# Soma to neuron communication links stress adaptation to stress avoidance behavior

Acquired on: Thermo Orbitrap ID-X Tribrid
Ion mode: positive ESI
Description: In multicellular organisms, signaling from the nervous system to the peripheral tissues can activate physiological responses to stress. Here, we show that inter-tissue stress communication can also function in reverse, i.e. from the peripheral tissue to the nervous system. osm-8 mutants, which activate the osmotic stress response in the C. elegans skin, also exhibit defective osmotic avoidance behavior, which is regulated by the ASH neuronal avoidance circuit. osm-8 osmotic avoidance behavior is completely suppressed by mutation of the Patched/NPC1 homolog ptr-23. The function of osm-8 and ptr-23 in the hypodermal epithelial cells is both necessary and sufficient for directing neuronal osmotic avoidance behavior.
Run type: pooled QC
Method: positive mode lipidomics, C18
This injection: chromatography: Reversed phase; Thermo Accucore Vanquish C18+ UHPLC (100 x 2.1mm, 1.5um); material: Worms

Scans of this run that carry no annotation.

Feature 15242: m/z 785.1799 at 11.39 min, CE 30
Mz: [86.0962,184.0732,185.0764]
intensity: [3,100,4]

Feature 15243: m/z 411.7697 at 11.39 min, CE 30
Mz: [88.1122,116.9440,175.1303,314.0691,319.1928,329.7375]
intensity: [72,67,58,62,100,64]

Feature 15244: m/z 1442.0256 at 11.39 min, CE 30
Mz: [182.0891,549.4869,611.5057,756.2038]
intensity: [49,100,92,59]

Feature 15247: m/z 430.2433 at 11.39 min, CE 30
Mz: [52.1804,54.4113,104.1941,120.5249,127.5166,306.2226,391.8648]
intensity: [99,78,96,86,95,100,79]

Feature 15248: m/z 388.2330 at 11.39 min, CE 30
Mz: [53.9527,60.9095,152.2936]
intensity: [92,99,100]

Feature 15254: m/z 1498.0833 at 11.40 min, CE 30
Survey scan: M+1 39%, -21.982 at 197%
Mz: [184.0731,379.6677,418.2584,425.1205,496.4300,746.5693,770.2233,982.6620]
intensity: [100,6,5,6,6,8,5,6]

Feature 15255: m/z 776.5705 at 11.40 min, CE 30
Mz: [86.0964,146.9825,184.0730,603.5377,623.5021,747.5039]
intensity: [12,16,100,11,10,7]

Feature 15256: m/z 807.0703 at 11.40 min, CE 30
Mz: [86.0963,95.0852,109.1012,146.9816,184.0731,353.3038,465.2360,601.5187,602.5231,623.5008,624.5034,637.5158,747.4934,748.4968]
intensity: [23,4,3,100,8,3,3,21,9,65,29,4,27,15]

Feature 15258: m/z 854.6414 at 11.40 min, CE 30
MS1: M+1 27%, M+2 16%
Mz: [159.4900,175.2968,184.0731,205.6319,354.9523]
intensity: [7,8,100,6,7]

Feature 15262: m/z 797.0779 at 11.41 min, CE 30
Mz: [86.0963,184.0734,185.0765]
intensity: [3,100,4]

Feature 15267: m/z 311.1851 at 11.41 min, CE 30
Mz: [58.4688,72.0451,212.4945,241.7455,270.9875]
intensity: [90,96,100,88,92]

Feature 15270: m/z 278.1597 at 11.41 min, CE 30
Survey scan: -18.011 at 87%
Mz: [53.0663,59.8928,78.9892,115.0753,149.0236]
intensity: [25,21,22,28,100]

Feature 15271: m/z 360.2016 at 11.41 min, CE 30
Mz: [75.0492,88.1119,147.8084,321.2042,324.9592]
intensity: [85,100,76,93,85]

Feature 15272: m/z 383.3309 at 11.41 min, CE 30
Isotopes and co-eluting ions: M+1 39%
Mz: [62.7439,69.8238,73.6607,129.7777,383.3315]
intensity: [19,21,20,19,100]

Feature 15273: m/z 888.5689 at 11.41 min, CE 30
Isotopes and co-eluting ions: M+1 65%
Mz: [102.0197,130.1512,146.9821,164.8098,184.0722,195.1687,284.8790,520.5678,623.5031,747.4973,806.5692,816.0795,851.5081]
intensity: [26,30,98,34,36,28,28,34,100,63,69,29,29]

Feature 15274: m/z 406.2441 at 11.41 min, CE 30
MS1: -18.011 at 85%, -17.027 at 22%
Mz: [55.5912,60.5165,79.0971,87.1456,277.9480]
intensity: [75,92,100,98,93]

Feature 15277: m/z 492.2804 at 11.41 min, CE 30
Mz: [69.8168,137.0415]
intensity: [85,100]

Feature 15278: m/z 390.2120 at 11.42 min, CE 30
Mz: [82.0922,112.7364,149.0229,167.0335]
intensity: [13,11,100,14]

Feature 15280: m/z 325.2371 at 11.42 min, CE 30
Mz: [84.0458,86.9806,146.3668,262.6097,309.2903]
intensity: [98,99,96,97,100]

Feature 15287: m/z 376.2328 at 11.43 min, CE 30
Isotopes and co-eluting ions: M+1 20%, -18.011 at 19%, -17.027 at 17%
Mz: [88.1120,99.0441,126.0469,146.0276,199.1498,350.9115]
intensity: [66,100,60,54,61,78]

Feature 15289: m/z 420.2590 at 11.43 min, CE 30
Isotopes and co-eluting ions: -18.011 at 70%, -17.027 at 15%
Mz: [54.5954,58.0636,352.7452]
intensity: [100,94,96]

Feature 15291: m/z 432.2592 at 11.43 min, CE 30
Mz: [53.5129,57.9729,88.1119,108.5973,126.7014,150.6210,151.4148,211.5812,355.2805]
intensity: [66,70,100,71,55,61,55,56,65]

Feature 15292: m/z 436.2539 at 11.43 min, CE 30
Mz: [59.7468,95.8842,108.5095,149.0234]
intensity: [48,59,50,100]

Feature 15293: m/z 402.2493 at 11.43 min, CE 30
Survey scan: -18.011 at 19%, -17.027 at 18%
Mz: [64.0077,165.8822,186.9987,284.1736]
intensity: [81,100,91,89]

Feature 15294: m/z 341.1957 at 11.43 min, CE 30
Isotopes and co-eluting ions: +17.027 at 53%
Mz: [53.3854,53.7207,75.6450,79.0784,176.0097,276.1256,292.5853]
intensity: [93,100,99,96,84,88,78]

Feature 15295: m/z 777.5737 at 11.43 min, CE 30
Mz: [86.0964,146.9825,184.0732,185.0769,353.3062,440.1223,549.4938,604.5464,637.5215]
intensity: [11,28,100,12,33,10,10,14,80]

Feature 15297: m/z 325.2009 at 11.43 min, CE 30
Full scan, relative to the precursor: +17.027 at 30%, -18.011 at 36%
Mz: [80.7863,117.4728]
intensity: [93,100]

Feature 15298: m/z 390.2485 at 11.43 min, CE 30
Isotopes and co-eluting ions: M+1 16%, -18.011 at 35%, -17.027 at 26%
Mz: [149.0232,158.0385,167.0344,256.2993,297.8704]
intensity: [100,17,15,13,15]

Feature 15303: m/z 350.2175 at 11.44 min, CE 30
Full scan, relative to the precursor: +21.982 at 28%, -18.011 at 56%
Mz: [68.0420,120.9966,155.1922,157.7274,165.7343,192.3069,268.4149]
intensity: [86,93,94,100,98,100,96]

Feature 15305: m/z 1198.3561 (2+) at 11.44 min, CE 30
Mz: [172.6721,184.0738,236.8835,367.4864,623.5020,624.5077,747.4988,748.4936,806.5632,807.5763,1010.0768,1057.6571,1603.6594]
intensity: [20,35,23,24,100,24,48,40,85,71,22,22,24]

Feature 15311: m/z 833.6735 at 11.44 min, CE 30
Mz: [184.0731]
intensity: [100]

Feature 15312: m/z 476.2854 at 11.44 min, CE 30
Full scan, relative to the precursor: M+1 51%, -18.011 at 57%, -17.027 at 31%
Mz: [50.9234,88.1119,132.2314,237.5982]
intensity: [75,100,78,92]

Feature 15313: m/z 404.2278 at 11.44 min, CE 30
Mz: [88.1120,128.1513,200.0104,236.2101]
intensity: [100,80,84,76]

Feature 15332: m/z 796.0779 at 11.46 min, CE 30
Mz: [86.0963,184.0733]
intensity: [3,100]

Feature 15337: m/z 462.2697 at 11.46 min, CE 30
Mz: [88.1115,90.1239,115.2518,213.2937,312.9213,417.6235]
intensity: [100,72,82,79,82,83]

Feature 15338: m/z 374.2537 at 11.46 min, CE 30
Mz: [74.0967,87.0440,296.7884,366.7003]
intensity: [85,100,84,82]

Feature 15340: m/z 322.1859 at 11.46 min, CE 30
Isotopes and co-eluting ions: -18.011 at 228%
Mz: [101.6244,215.3912,251.6929,271.8994]
intensity: [79,85,71,100]

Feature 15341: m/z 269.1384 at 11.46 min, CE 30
Mz: [65.0404,100.5295,113.6178,123.1179,123.4574,186.9536]
intensity: [70,72,73,100,75,78]

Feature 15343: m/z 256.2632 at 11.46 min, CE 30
Mz: [50.4475,52.5752,53.3147,57.8516,59.8362,62.7016,119.4613,121.1013,124.4335,244.1457,256.2635]
intensity: [16,16,16,17,17,16,18,18,17,16,100]

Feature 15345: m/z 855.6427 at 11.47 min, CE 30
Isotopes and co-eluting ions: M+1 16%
Mz: [146.9823,184.0733,249.7807,360.1486,673.5150]
intensity: [16,100,13,13,25]

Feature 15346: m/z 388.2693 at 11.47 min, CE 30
Mz: [88.1119,88.9973,109.0269,235.1385]
intensity: [100,39,37,39]

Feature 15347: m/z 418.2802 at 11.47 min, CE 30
Mz: [74.0970,88.1122,232.2382,336.0002,407.7188]
intensity: [65,100,58,61,74]

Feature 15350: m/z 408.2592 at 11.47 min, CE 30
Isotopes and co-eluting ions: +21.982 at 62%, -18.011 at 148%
Mz: [62.6954,71.0962,82.1868,107.4719,151.9849,241.4748]
intensity: [93,93,95,98,100,91]

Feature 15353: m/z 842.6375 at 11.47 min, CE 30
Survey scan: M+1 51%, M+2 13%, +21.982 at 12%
Mz: [184.0731,185.0780,659.4999,784.5887]
intensity: [100,3,2,6]

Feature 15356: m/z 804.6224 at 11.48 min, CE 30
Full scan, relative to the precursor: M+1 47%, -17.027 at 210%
Mz: [86.0962,124.9992,184.0519,184.0731,402.4278,593.4277,746.5690]
intensity: [4,2,4,100,2,2,6]

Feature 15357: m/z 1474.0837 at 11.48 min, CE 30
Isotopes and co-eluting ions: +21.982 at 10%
Mz: [184.0517,184.0731,758.5695,784.5898]
intensity: [4,100,3,8]

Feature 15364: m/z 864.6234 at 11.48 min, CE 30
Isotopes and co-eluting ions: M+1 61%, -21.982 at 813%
Mz: [97.1020,170.0579,176.0346,184.0741,353.3059,632.0486,637.5207]
intensity: [9,29,9,40,34,9,100]

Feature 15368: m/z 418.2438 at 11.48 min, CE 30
Mz: [109.1558,401.4971]
intensity: [87,100]

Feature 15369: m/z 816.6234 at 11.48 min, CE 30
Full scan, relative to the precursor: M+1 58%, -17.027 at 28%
Mz: [184.0515,184.0731,758.5677]
intensity: [3,100,8]

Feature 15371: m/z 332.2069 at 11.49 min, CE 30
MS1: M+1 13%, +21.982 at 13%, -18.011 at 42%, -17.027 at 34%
Mz: [55.0587,72.0100,88.1126,166.9220,213.9736]
intensity: [91,86,100,93,89]

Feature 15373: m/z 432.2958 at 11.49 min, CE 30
Mz: [50.5224,62.4566,68.3788,68.4467,88.1120,95.0871]
intensity: [46,38,40,40,100,44]

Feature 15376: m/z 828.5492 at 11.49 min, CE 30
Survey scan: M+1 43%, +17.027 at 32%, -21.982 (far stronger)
Mz: [184.0734,376.6079,828.5549]
intensity: [100,31,88]

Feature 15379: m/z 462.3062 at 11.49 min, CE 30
Mz: [76.3156,85.9993,88.1120,104.3917,113.1032,242.3412]
intensity: [66,59,100,59,65,56]

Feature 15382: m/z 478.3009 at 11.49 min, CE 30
Mz: [70.8022,88.1121,97.0653,397.0332]
intensity: [29,100,30,33]

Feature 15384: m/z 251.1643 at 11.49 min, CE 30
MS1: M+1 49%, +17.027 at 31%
Mz: [63.7643,93.5378,97.9217,222.8891]
intensity: [91,100,88,98]

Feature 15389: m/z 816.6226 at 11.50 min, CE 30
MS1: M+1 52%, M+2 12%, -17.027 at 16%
Mz: [86.0964,119.9713,146.9818,184.0730,185.0768,635.5036,759.5649]
intensity: [5,2,8,100,11,8,4]

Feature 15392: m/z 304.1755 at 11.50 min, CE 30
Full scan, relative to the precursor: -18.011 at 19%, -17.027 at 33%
Mz: [58.9375,62.9860,75.8768,75.9219,87.0855,91.0555,118.9128,127.9841,130.1613,136.9396,198.7796,273.2740,291.3247,298.0671]
intensity: [85,78,74,85,80,75,74,77,79,74,87,81,100,75]

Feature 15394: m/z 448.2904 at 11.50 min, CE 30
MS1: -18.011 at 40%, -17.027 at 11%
Mz: [53.7741,80.4745,86.8931,88.1119,171.4961,234.6510]
intensity: [36,33,37,100,42,40]

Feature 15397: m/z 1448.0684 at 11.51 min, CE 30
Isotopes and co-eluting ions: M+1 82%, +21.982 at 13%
Mz: [184.0732,191.8403,263.9582,273.3388,506.3934,591.9390,758.5697,835.0500]
intensity: [100,5,4,4,4,5,12,4]

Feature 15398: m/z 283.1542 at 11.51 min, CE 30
Mz: [58.5919,71.8083,73.9979,155.5714]
intensity: [72,76,100,79]
